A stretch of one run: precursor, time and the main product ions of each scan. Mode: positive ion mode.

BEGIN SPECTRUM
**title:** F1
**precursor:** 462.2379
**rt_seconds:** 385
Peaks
[149.056,5]
[244.983,5]
[251.085,5]
[252.136,8]
[278.211,5]
[303.922,5]
[331.104,6]
[333.159,5]
[425.044,5]
[462.238,100]
END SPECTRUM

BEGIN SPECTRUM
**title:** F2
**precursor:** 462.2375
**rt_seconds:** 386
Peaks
[229.208,3]
[278.205,4]
[293.183,2]
[356.181,3]
[383.156,2]
[407.101,2]
[439.741,3]
[442.227,2]
[443.292,3]
[462.237,100]
END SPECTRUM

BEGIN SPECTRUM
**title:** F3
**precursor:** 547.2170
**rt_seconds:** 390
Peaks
[106.072,57]
[276.129,61]
[290.123,56]
[360.208,68]
[366.118,74]
[465.255,91]
[479.264,100]
[498.507,86]
[510.016,58]
[516.233,66]
END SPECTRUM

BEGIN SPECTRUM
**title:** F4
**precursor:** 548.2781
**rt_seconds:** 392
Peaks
[98.979,46]
[177.106,46]
[331.165,41]
[419.837,54]
[437.814,46]
[449.223,43]
[526.979,47]
[528.813,45]
[530.380,62]
[548.273,100]
END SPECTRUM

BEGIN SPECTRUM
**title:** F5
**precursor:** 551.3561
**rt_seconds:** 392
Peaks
[175.069,3]
[220.937,3]
[437.843,3]
[440.864,3]
[458.761,3]
[548.267,5]
[549.206,7]
[549.271,3]
[549.363,3]
[551.356,100]
END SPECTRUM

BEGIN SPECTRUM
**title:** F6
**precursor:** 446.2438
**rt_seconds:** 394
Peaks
[225.131,8]
[248.268,8]
[250.777,7]
[261.218,8]
[292.931,8]
[308.905,7]
[335.209,8]
[337.220,9]
[354.820,7]
[446.241,100]
END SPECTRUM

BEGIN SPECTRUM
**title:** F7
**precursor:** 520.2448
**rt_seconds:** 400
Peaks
[140.064,4]
[278.211,8]
[292.907,3]
[424.868,4]
[446.242,4]
[480.983,4]
[498.489,6]
[501.000,4]
[509.985,4]
[520.242,100]
END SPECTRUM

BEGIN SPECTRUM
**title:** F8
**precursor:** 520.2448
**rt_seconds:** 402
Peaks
[520.245,100]
END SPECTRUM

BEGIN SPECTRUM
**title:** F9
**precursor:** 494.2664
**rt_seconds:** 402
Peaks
[119.049,12]
[147.044,24]
[155.025,17]
[165.006,11]
[182.035,11]
[183.018,22]
[200.046,16]
[378.210,10]
[406.210,21]
[466.233,100]
END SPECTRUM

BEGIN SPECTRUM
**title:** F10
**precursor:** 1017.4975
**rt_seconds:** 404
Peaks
[519.204,1]
[519.576,1]
[520.243,100]
[521.245,34]
[522.241,37]
[523.245,8]
[524.254,2]
[794.703,1]
END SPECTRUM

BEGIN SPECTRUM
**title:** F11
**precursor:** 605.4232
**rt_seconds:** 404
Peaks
[135.052,7]
[199.151,9]
[262.145,10]
[301.153,9]
[302.141,9]
[315.208,9]
[341.215,9]
[377.218,11]
[572.763,8]
[605.419,100]
END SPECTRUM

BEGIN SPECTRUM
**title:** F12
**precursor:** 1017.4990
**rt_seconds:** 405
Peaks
[284.120,1]
[519.050,1]
[519.816,1]
[520.243,100]
[520.945,1]
[521.244,26]
[522.242,44]
[523.241,7]
[524.255,2]
[922.711,1]
END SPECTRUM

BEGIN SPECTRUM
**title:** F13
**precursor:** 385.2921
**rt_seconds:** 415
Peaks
[229.124,6]
[272.332,7]
[277.199,6]
[299.160,7]
[332.279,7]
[357.174,7]
[372.386,7]
[383.281,9]
[383.374,7]
[385.292,100]
END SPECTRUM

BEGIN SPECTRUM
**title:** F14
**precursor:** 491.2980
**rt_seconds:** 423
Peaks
[168.948,10]
[182.110,8]
[230.083,8]
[288.923,15]
[358.839,9]
[413.267,8]
[424.181,8]
[468.748,8]
[488.354,12]
[491.299,100]
END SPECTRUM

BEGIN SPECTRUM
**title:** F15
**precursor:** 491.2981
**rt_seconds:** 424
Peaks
[135.087,8]
[199.090,9]
[279.134,9]
[305.980,11]
[360.227,12]
[411.239,8]
[414.203,9]
[424.810,8]
[488.291,9]
[491.298,100]
END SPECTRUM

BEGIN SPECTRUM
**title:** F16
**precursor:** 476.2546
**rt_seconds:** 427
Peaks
[163.071,12]
[215.150,9]
[351.246,9]
[381.712,9]
[382.038,9]
[434.236,10]
[444.196,9]
[473.342,17]
[474.361,12]
[476.253,100]
END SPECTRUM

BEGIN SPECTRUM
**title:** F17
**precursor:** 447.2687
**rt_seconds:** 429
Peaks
[155.069,10]
[158.964,12]
[181.096,10]
[240.934,10]
[319.232,9]
[334.870,11]
[349.176,10]
[392.299,11]
[402.332,12]
[447.272,100]
END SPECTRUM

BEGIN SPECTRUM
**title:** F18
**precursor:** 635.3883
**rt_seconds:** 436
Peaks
[226.949,8]
[248.129,10]
[298.138,6]
[322.276,6]
[362.190,8]
[410.249,13]
[488.905,7]
[570.784,6]
[633.457,9]
[635.390,100]
END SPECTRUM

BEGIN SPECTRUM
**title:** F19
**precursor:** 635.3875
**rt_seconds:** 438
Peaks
[160.146,3]
[226.952,4]
[248.128,6]
[296.185,5]
[362.184,4]
[410.251,9]
[411.252,5]
[572.798,3]
[632.394,4]
[635.389,100]
END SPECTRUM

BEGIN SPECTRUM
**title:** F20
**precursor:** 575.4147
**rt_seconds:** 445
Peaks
[152.075,6]
[153.021,6]
[234.991,6]
[243.065,8]
[248.080,6]
[288.925,12]
[454.491,6]
[534.380,6]
[573.325,7]
[575.412,100]
END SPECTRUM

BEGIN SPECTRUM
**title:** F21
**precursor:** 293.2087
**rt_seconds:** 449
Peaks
[145.104,5]
[160.136,9]
[220.972,6]
[227.956,6]
[268.154,6]
[269.217,6]
[273.212,6]
[283.172,5]
[291.194,13]
[293.208,100]
END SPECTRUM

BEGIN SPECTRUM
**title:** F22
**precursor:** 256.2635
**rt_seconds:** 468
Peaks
[165.165,3]
[187.047,4]
[197.038,4]
[206.112,3]
[213.926,5]
[223.134,4]
[226.872,4]
[231.056,3]
[241.050,4]
[256.262,100]
END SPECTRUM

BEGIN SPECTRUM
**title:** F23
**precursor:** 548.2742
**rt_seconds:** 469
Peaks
[187.034,5]
[220.947,5]
[226.946,5]
[318.173,4]
[439.161,6]
[461.250,5]
[536.990,5]
[545.371,6]
[546.367,6]
[548.273,100]
END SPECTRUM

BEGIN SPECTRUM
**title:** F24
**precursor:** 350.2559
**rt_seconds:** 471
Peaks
[112.026,59]
[231.140,33]
[239.238,32]
[275.082,27]
[309.703,37]
[311.151,28]
[311.917,27]
[348.181,31]
[348.657,31]
[350.260,100]
END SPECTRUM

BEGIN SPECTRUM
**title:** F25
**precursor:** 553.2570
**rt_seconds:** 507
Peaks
[182.085,3]
[197.128,2]
[229.087,3]
[304.200,2]
[327.200,3]
[418.873,4]
[458.010,3]
[529.202,3]
[550.259,4]
[553.255,100]
END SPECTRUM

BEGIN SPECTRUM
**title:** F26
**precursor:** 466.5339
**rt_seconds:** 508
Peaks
[54.030,6]
[257.133,5]
[262.929,8]
[339.127,5]
[365.379,6]
[376.214,5]
[446.182,6]
[447.469,5]
[455.709,6]
[466.536,100]
END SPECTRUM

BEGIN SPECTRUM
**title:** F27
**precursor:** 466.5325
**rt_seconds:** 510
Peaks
[96.093,9]
[320.093,6]
[338.171,8]
[353.259,7]
[354.279,6]
[390.865,8]
[401.175,7]
[418.752,6]
[447.455,10]
[466.534,100]
END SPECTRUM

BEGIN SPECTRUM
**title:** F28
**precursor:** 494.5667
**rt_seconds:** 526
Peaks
[158.965,7]
[226.166,5]
[226.952,16]
[242.286,5]
[288.925,22]
[356.909,5]
[378.860,8]
[401.343,7]
[424.893,6]
[494.565,100]
END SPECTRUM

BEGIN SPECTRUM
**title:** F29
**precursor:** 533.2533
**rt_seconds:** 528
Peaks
[124.027,10]
[451.319,10]
[473.232,11]
[485.196,9]
[500.217,12]
[502.236,11]
[505.258,13]
[515.243,37]
[516.247,8]
[533.254,100]
END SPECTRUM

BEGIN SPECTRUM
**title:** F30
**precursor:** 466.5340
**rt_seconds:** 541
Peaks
[240.270,4]
[255.078,3]
[290.164,3]
[328.231,3]
[333.008,3]
[405.484,3]
[413.078,3]
[456.296,4]
[463.745,3]
[466.534,100]
END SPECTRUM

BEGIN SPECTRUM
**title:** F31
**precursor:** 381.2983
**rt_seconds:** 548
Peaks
[181.831,4]
[189.133,5]
[197.026,4]
[255.177,4]
[295.184,4]
[343.898,4]
[355.837,4]
[366.271,4]
[378.310,4]
[381.298,100]
END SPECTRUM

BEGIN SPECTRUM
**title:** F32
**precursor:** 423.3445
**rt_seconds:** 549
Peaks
[207.108,5]
[220.933,10]
[226.957,5]
[288.917,21]
[313.205,7]
[367.837,5]
[377.214,5]
[377.322,6]
[421.310,5]
[423.346,100]
END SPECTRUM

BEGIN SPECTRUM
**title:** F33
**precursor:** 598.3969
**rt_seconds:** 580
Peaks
[226.951,15]
[362.924,8]
[461.287,9]
[492.893,9]
[555.035,8]
[595.894,8]
[595.931,10]
[596.436,10]
[596.487,8]
[598.396,100]
END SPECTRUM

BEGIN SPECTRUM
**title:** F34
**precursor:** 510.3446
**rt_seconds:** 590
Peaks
[226.141,9]
[242.285,9]
[270.318,8]
[282.308,9]
[358.770,9]
[374.217,8]
[481.262,9]
[508.467,8]
[508.578,60]
[510.342,100]
END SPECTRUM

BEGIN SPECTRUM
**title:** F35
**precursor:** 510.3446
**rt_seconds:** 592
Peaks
[111.114,15]
[197.014,18]
[301.218,17]
[321.876,15]
[374.875,16]
[397.238,14]
[508.301,17]
[508.350,14]
[508.580,100]
[510.343,99]
END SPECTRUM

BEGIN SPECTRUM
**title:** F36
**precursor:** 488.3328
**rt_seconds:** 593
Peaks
[133.086,9]
[226.954,13]
[276.165,7]
[284.822,8]
[314.237,10]
[351.207,8]
[430.924,11]
[485.350,13]
[486.343,13]
[488.331,100]
END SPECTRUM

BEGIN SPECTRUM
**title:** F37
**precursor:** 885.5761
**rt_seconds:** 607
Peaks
[413.266,31]
[414.268,14]
[492.537,9]
[494.564,37]
[495.298,100]
[495.569,25]
[496.305,47]
[496.573,9]
[497.296,10]
[885.580,12]
END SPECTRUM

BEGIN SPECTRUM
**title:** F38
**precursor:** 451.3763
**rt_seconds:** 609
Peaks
[192.133,7]
[244.920,7]
[268.852,6]
[301.149,6]
[321.323,10]
[350.715,7]
[381.292,8]
[413.264,28]
[449.286,10]
[451.376,100]
END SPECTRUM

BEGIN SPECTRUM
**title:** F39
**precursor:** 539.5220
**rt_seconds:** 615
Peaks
[252.266,17]
[264.267,100]
[265.270,38]
[282.280,18]
[495.303,17]
[502.513,20]
[520.507,49]
[521.508,31]
[536.600,24]
[537.620,23]
END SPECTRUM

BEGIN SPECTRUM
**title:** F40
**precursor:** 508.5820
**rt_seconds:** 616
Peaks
[226.950,15]
[228.967,9]
[256.294,11]
[277.212,9]
[288.931,10]
[332.812,10]
[371.158,14]
[378.843,11]
[505.429,9]
[508.580,100]
END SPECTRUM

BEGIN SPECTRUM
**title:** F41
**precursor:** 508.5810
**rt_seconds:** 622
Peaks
[240.903,8]
[242.274,8]
[270.309,9]
[302.127,9]
[305.124,9]
[306.898,9]
[414.766,13]
[439.146,9]
[506.465,12]
[508.579,100]
END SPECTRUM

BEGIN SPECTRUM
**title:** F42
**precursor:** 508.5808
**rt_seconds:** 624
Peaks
[226.949,10]
[255.278,10]
[294.932,9]
[313.264,8]
[314.911,10]
[480.475,9]
[505.311,10]
[506.341,8]
[506.572,11]
[508.578,100]
END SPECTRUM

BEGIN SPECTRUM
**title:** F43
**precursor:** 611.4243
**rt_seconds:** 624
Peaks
[158.957,8]
[252.880,9]
[343.229,9]
[370.311,8]
[472.903,8]
[480.393,8]
[563.044,8]
[603.131,9]
[608.662,10]
[611.420,100]
END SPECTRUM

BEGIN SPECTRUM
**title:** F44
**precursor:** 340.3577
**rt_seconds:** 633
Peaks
[213.019,6]
[215.001,5]
[225.104,6]
[229.114,8]
[268.102,7]
[284.292,6]
[310.758,7]
[338.344,15]
[340.359,100]
END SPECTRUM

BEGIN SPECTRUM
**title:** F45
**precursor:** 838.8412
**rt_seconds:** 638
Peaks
[106.951,12]
[158.964,18]
[182.225,12]
[226.952,100]
[362.924,21]
[430.914,35]
[498.898,16]
[566.888,41]
[634.883,16]
[702.870,37]
END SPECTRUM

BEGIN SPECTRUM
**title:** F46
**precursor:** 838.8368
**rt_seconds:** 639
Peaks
[158.967,37]
[226.951,100]
[362.927,16]
[430.907,33]
[543.175,11]
[566.891,50]
[634.869,18]
[702.862,33]
[703.882,11]
[770.846,19]
END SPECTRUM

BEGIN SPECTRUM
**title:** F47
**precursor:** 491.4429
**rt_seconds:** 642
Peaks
[109.102,21]
[183.905,25]
[226.950,23]
[242.281,100]
[256.265,23]
[318.794,25]
[387.249,23]
[451.001,23]
[455.059,22]
[491.446,68]
END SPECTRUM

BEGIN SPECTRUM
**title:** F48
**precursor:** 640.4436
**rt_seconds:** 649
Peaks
[117.091,4]
[158.963,4]
[226.953,12]
[330.243,5]
[430.914,4]
[434.837,3]
[570.333,3]
[637.931,3]
[638.366,4]
[640.443,100]
END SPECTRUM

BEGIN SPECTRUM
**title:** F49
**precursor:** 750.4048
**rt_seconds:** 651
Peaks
[93.870,10]
[226.954,13]
[307.221,10]
[709.381,100]
[710.385,44]
[711.382,30]
[712.374,20]
[746.838,18]
[747.532,12]
[747.851,12]
END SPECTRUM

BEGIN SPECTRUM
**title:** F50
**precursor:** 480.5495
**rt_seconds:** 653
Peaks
[158.957,7]
[226.947,7]
[242.274,6]
[257.266,7]
[288.921,8]
[413.264,12]
[456.836,7]
[474.492,7]
[477.453,7]
[480.547,100]
END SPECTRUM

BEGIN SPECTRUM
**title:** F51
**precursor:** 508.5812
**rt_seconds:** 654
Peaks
[146.121,5]
[158.961,5]
[184.888,6]
[306.893,6]
[371.172,7]
[394.233,4]
[439.081,4]
[500.300,4]
[506.479,6]
[508.581,100]
END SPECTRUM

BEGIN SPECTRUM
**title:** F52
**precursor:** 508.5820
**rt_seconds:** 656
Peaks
[226.951,8]
[256.267,5]
[256.299,7]
[324.334,5]
[346.341,6]
[349.252,6]
[393.218,5]
[415.764,5]
[451.801,6]
[508.581,100]
END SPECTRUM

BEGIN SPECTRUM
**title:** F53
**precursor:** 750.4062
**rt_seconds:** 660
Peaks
[362.923,4]
[430.918,4]
[693.352,8]
[694.329,4]
[709.246,4]
[709.380,100]
[710.383,42]
[711.381,55]
[712.381,24]
[713.382,7]
END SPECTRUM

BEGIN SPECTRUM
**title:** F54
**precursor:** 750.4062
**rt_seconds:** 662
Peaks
[226.954,5]
[693.347,6]
[695.340,4]
[709.381,100]
[709.566,3]
[710.381,46]
[711.379,49]
[712.379,18]
[746.830,5]
[747.836,2]
END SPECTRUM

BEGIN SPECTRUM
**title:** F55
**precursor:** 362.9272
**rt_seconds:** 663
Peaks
[90.977,10]
[151.971,5]
[158.964,61]
[159.966,8]
[175.077,6]
[226.951,100]
[227.955,11]
[293.216,8]
[360.247,8]
[361.235,7]
END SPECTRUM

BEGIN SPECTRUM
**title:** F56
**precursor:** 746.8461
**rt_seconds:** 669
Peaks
[158.970,3]
[226.952,2]
[654.319,2]
[693.344,4]
[694.373,2]
[709.381,100]
[709.835,2]
[710.382,32]
[711.383,17]
[746.847,4]
END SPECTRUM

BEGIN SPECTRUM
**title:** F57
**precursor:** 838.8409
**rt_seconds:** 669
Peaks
[158.968,20]
[226.953,100]
[362.927,18]
[430.915,56]
[566.892,60]
[567.897,15]
[634.881,20]
[702.868,61]
[834.618,16]
[835.618,16]
END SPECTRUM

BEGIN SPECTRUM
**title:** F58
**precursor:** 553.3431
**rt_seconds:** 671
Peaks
[272.257,7]
[441.213,17]
[497.277,100]
[498.283,28]
[499.278,9]
[508.554,11]
[509.536,11]
[550.602,9]
[550.631,19]
[551.615,11]
END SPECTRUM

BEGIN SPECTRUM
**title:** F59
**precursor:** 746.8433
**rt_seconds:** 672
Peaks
[391.003,1]
[430.923,2]
[653.313,3]
[693.348,5]
[694.348,2]
[709.381,100]
[710.384,32]
[711.382,21]
[744.821,2]
[746.852,2]
END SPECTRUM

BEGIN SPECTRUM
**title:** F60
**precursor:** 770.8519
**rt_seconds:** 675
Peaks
[159.040,27]
[227.061,100]
[363.102,18]
[385.179,12]
[431.123,36]
[473.301,22]
[499.138,30]
[567.166,45]
[635.168,23]
[703.203,14]
END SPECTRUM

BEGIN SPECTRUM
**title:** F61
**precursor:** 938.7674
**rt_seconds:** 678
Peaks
[159.041,34]
[227.060,100]
[431.122,32]
[499.446,34]
[552.519,40]
[571.512,49]
[585.528,53]
[635.184,53]
[703.203,48]
[937.018,48]
END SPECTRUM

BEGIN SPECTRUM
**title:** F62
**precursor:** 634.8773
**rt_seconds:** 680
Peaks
[159.040,38]
[227.061,76]
[228.063,6]
[363.102,100]
[364.111,9]
[431.123,100]
[432.128,16]
[433.119,10]
[499.144,19]
[567.166,13]
END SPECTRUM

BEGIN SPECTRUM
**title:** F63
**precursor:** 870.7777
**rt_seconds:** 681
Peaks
[159.040,15]
[227.062,100]
[228.064,13]
[236.253,12]
[286.289,10]
[289.359,11]
[363.100,14]
[431.122,32]
[567.166,17]
[609.081,11]
END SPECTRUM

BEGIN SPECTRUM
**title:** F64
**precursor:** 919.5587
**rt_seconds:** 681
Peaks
[227.061,100]
[476.486,54]
[518.477,60]
[519.487,82]
[535.494,96]
[535.525,73]
[563.536,75]
[578.568,66]
[622.571,90]
[651.596,66]
END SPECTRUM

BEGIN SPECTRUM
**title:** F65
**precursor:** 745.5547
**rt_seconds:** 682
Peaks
[159.037,7]
[201.052,7]
[227.060,5]
[244.067,4]
[321.026,6]
[653.659,7]
[693.679,5]
[709.723,100]
[710.721,8]
[741.905,4]
END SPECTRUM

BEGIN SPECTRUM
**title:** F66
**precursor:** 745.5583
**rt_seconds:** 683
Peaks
[227.062,12]
[313.331,5]
[333.201,5]
[363.109,9]
[411.139,6]
[693.681,7]
[709.719,100]
[710.720,12]
[710.760,9]
[738.276,7]
END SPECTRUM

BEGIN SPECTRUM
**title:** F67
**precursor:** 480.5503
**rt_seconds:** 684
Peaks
[159.035,66]
[163.035,100]
[227.048,75]
[244.058,66]
[372.397,55]
[378.375,69]
[413.346,62]
[422.716,77]
[477.718,71]
[478.715,62]
END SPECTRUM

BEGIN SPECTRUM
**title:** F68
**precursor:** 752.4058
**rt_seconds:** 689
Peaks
[159.001,7]
[227.010,14]
[665.693,7]
[694.517,7]
[709.547,100]
[710.557,42]
[711.480,7]
[711.554,43]
[712.551,22]
[713.557,9]
END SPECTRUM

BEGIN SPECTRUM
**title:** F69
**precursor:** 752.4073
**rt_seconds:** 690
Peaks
[226.949,9]
[494.576,10]
[654.307,12]
[693.350,14]
[709.247,12]
[709.381,100]
[710.380,48]
[711.376,86]
[712.374,28]
[749.362,9]
END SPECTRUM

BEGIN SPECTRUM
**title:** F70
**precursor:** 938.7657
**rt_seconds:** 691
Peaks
[158.963,25]
[226.952,100]
[362.925,39]
[498.906,11]
[537.251,10]
[557.200,11]
[559.242,10]
[923.517,10]
[935.561,17]
[936.567,10]
END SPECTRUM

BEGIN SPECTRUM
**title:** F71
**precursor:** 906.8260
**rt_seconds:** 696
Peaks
[158.966,15]
[226.951,100]
[362.929,31]
[430.914,9]
[498.904,22]
[566.895,12]
[634.875,19]
[702.865,13]
[770.857,25]
[904.571,15]
END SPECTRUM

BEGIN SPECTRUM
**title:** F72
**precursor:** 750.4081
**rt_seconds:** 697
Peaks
[213.068,11]
[226.953,13]
[494.571,18]
[694.344,12]
[709.381,100]
[710.384,76]
[711.375,55]
[712.376,19]
[746.563,18]
[747.847,16]
END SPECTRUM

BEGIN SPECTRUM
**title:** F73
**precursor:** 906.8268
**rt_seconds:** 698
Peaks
[158.967,21]
[226.952,100]
[362.925,40]
[430.912,49]
[498.896,24]
[566.882,21]
[631.250,20]
[634.871,26]
[770.856,31]
[903.578,21]
END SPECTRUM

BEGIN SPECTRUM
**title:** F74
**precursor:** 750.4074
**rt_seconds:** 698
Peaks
[226.948,42]
[430.911,24]
[566.902,12]
[709.377,100]
[710.387,57]
[711.382,46]
[712.381,17]
[746.568,19]
[746.851,12]
[747.854,18]
END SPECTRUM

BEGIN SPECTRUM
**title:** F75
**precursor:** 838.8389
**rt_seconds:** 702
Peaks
[226.951,100]
[362.927,14]
[430.919,24]
[498.906,15]
[566.890,19]
[634.880,13]
[702.861,19]
[703.869,9]
[770.860,10]
[771.641,7]
END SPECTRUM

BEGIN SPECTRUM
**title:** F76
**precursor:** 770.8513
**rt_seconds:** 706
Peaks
[158.964,44]
[226.952,100]
[227.953,14]
[362.925,35]
[430.911,39]
[474.081,16]
[498.906,44]
[499.904,19]
[566.888,34]
[634.877,13]
END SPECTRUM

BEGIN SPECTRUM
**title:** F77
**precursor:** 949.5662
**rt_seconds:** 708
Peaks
[158.958,18]
[226.948,14]
[362.929,15]
[503.237,17]
[519.242,18]
[536.278,15]
[565.278,100]
[593.259,16]
[652.285,14]
[949.571,43]
END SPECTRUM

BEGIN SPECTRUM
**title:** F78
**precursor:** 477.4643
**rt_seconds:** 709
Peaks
[111.855,22]
[225.861,25]
[243.999,22]
[248.290,20]
[257.307,23]
[341.972,20]
[421.747,22]
[474.462,30]
[474.928,52]
[475.442,100]
END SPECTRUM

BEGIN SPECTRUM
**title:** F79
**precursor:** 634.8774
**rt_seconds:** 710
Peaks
[159.042,33]
[160.193,10]
[227.061,100]
[295.084,21]
[363.100,55]
[431.121,50]
[432.136,14]
[499.141,10]
[631.735,13]
[632.731,13]
END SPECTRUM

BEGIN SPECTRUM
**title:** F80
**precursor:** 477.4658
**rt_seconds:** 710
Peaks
[135.074,49]
[228.277,46]
[261.229,43]
[271.108,70]
[274.713,52]
[301.291,48]
[351.433,60]
[363.094,45]
[439.352,45]
[475.554,100]
END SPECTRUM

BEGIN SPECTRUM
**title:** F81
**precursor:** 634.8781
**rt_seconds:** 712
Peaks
[69.051,10]
[159.042,50]
[227.062,100]
[228.060,12]
[295.083,12]
[363.101,76]
[431.121,63]
[432.132,11]
[439.448,10]
[499.143,27]
END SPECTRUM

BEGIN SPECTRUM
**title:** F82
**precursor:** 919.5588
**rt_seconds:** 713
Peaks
[227.059,56]
[531.495,27]
[591.546,100]
[592.551,34]
[677.616,39]
[815.923,32]
[832.957,63]
[833.951,46]
[901.979,59]
[902.974,47]
END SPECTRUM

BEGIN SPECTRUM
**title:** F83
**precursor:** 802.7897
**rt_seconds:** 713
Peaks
[138.175,12]
[146.183,16]
[159.040,22]
[227.061,100]
[363.097,23]
[431.123,30]
[499.137,27]
[533.731,11]
[544.705,11]
[771.217,14]
END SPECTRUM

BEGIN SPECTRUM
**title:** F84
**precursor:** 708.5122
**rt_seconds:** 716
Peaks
[159.037,16]
[227.065,16]
[439.416,20]
[440.412,24]
[495.504,100]
[496.509,31]
[551.594,73]
[663.770,82]
[664.777,33]
[665.778,17]
END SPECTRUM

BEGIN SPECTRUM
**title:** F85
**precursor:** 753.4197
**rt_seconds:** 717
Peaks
[159.040,21]
[176.114,19]
[227.060,14]
[363.100,13]
[685.767,100]
[686.773,70]
[687.788,21]
[709.721,18]
[710.729,19]
[711.728,29]
END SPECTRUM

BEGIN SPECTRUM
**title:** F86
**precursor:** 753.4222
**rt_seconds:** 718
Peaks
[159.039,9]
[227.063,13]
[431.125,15]
[685.765,100]
[686.768,48]
[687.766,16]
[709.716,24]
[710.724,11]
[711.727,17]
[712.732,14]
END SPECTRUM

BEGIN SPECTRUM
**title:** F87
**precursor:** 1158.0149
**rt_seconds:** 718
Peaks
[227.059,15]
[295.089,6]
[421.223,5]
[431.122,6]
[494.804,100]
[495.807,44]
[496.810,12]
[499.138,8]
[685.766,9]
[701.718,6]
END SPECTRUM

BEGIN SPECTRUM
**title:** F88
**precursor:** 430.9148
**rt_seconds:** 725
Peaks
[91.022,7]
[98.058,9]
[157.071,7]
[159.042,13]
[201.070,6]
[227.024,8]
[227.062,100]
[228.072,12]
[295.085,8]
[363.109,8]
END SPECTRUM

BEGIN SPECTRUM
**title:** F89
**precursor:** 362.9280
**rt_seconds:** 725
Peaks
[153.129,7]
[159.039,59]
[160.042,7]
[227.061,100]
[228.070,11]
[293.341,5]
[343.391,6]
[361.312,6]
[361.342,5]
[361.384,11]
END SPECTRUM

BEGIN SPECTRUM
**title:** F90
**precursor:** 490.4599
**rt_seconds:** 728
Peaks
[194.075,78]
[218.977,100]
[242.295,93]
[284.887,81]
[328.671,78]
[336.395,90]
[373.695,83]
[416.181,85]
[449.298,83]
[488.588,98]
END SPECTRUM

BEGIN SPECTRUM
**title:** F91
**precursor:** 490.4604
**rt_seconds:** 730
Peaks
[206.914,40]
[216.969,100]
[216.992,39]
[291.296,39]
[352.975,66]
[357.233,37]
[458.035,37]
[487.484,52]
[488.522,41]
[488.588,45]
END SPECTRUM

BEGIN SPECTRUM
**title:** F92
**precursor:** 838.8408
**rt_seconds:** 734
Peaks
[158.964,25]
[226.953,100]
[362.926,16]
[430.913,42]
[498.902,19]
[566.890,52]
[634.876,19]
[702.865,55]
[703.866,16]
[770.852,11]
END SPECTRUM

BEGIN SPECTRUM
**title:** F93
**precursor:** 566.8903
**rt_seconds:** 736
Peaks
[159.003,18]
[227.007,100]
[228.008,8]
[295.011,25]
[363.016,76]
[364.021,10]
[431.019,67]
[432.022,5]
[499.021,8]
[564.734,4]
END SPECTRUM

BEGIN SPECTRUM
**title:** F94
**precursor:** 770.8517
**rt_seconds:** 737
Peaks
[159.040,27]
[227.059,100]
[295.082,10]
[363.102,33]
[364.099,8]
[431.122,50]
[499.143,76]
[567.162,40]
[635.184,30]
[703.204,15]
END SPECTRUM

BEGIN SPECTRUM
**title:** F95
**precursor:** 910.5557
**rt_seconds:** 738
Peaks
[227.062,100]
[363.104,13]
[431.125,18]
[537.488,16]
[567.165,20]
[581.498,25]
[587.541,21]
[632.557,15]
[703.209,27]
[771.236,16]
END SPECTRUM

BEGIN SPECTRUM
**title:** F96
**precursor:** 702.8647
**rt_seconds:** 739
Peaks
[159.000,30]
[227.006,100]
[363.011,32]
[431.017,87]
[432.018,14]
[494.671,10]
[499.019,36]
[567.024,18]
[635.027,14]
[699.193,9]
END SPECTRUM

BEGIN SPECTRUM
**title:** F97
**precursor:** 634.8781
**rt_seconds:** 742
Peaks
[158.964,23]
[226.952,100]
[227.954,5]
[294.939,13]
[362.927,68]
[363.931,9]
[430.916,79]
[431.923,5]
[498.901,20]
[566.892,7]
END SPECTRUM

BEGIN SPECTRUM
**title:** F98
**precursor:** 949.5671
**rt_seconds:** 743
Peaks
[226.952,30]
[430.906,32]
[518.266,24]
[535.267,17]
[566.880,14]
[592.843,13]
[620.299,14]
[675.322,17]
[707.309,24]
[949.577,100]
END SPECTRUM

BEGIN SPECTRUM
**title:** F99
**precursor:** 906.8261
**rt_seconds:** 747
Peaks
[226.953,100]
[362.925,32]
[430.911,24]
[566.885,16]
[634.874,34]
[661.298,20]
[702.867,42]
[770.846,37]
[903.563,75]
[904.568,73]
END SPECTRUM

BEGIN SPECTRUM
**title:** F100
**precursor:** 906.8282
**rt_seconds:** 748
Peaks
[158.966,30]
[226.953,100]
[362.926,23]
[575.258,26]
[634.877,32]
[661.306,26]
[662.306,25]
[770.851,40]
[903.565,56]
[904.563,64]
END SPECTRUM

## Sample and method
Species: Cyanobacteria
MS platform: maXis
Preparation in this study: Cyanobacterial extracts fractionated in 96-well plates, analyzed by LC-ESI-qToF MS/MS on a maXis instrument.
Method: LC-ESI-qToF MS/MS, maXis
Study: Cyanobacteria
